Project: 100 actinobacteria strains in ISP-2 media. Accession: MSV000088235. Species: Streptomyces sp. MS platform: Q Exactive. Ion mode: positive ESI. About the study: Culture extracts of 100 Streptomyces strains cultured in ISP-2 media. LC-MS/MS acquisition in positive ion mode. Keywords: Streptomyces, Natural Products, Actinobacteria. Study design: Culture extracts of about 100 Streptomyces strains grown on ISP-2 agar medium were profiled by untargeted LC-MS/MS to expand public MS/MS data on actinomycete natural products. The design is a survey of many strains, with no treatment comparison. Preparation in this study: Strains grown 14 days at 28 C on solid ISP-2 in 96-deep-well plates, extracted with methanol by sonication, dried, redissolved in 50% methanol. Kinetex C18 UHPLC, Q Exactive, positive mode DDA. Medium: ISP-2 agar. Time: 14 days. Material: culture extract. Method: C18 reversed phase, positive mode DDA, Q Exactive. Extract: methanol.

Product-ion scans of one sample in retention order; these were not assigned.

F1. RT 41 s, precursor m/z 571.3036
(368.1765, 16) (385.2032, 80) (386.2070, 7) (411.1830, 10) (439.2143, 33) (440.2167, 5) (454.2613, 7) (467.2090, 97) (468.2124, 9) (485.2202, 15) (500.2307, 9) (536.2663, 16) (553.2937, 22) (554.2775, 248) (555.2805, 43) (571.3043, 1000)

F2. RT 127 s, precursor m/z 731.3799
(183.1108, 44) (223.1056, 11) (283.1269, 107) (323.2061, 12) (383.2272, 195) (384.2310, 10) (423.2224, 31) (483.2435, 1000) (484.2469, 117) (569.3264, 122) (570.3254, 21) (581.3232, 12) (611.3385, 442) (612.3412, 74) (635.3383, 17) (695.3596, 81) (696.3608, 18) (713.3707, 14) (731.3811, 751)

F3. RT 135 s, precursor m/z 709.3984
(102.0913, 25) (144.1021, 37) (165.1024, 30) (180.1021, 31) (183.1130, 122) (195.1130, 35) (201.1236, 433) (202.1268, 29) (213.1236, 251) (231.1341, 31) (243.1344, 1000) (244.1377, 61) (249.1448, 26) (265.1191, 30) (267.1554, 31) (283.1292, 27) (295.1297, 35) (305.2191, 32) (361.2443, 36) (383.2296, 108) (395.2289, 59) (401.2398, 76) (413.2400, 199) (431.2500, 39) (443.2508, 275) (444.2527, 30) (449.2608, 32) (467.2719, 29) (547.3452, 72) (625.3571, 123) (626.3596, 31) (655.3668, 241) (656.3737, 49) (691.3879, 95) (692.3934, 25) (709.3986, 108)

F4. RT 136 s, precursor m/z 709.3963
(102.0916, 24) (126.0552, 23) (144.1026, 25) (165.1025, 46) (166.0866, 28) (180.1021, 24) (183.1132, 77) (185.1292, 22) (195.1135, 26) (201.1237, 374) (202.1276, 26) (213.1237, 230) (227.1393, 27) (229.1183, 31) (231.1341, 35) (243.1344, 1000) (244.1380, 56) (265.1193, 23) (295.1295, 24) (305.2181, 35) (361.2452, 46) (383.2302, 102) (395.2300, 72) (401.2393, 79) (413.2405, 207) (431.2498, 30) (443.2512, 233) (444.2543, 27) (449.2615, 40) (547.3456, 46) (625.3566, 156) (637.3566, 22) (655.3676, 246) (656.3679, 52) (691.3870, 78) (709.3999, 78)

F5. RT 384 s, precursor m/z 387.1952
(101.0598, 22) (105.0701, 164) (113.0598, 12) (119.0493, 96) (121.0648, 11) (123.0803, 15) (175.0157, 151) (227.0473, 15) (231.0783, 66) (275.0682, 119) (276.0717, 11) (331.1310, 1000) (332.1345, 106) (387.1949, 61)

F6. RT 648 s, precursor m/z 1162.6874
(109.1014, 23) (111.1170, 15) (123.1169, 22) (137.1328, 10) (144.0656, 11) (162.0764, 206) (261.0375, 11) (313.2742, 13) (341.3053, 28) (422.1068, 59) (579.5361, 1000) (580.5396, 133)

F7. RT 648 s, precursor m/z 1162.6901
(109.1013, 25) (111.1171, 11) (123.1171, 13) (125.1327, 11) (144.0658, 11) (162.0764, 217) (313.2739, 19) (341.3057, 26) (422.1067, 49) (579.5361, 1000) (580.5396, 161)

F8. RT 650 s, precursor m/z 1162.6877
(109.1014, 23) (111.1171, 18) (123.1171, 20) (144.0657, 12) (162.0764, 224) (313.2744, 16) (341.3056, 26) (422.1065, 55) (579.5360, 1000) (580.5396, 154)
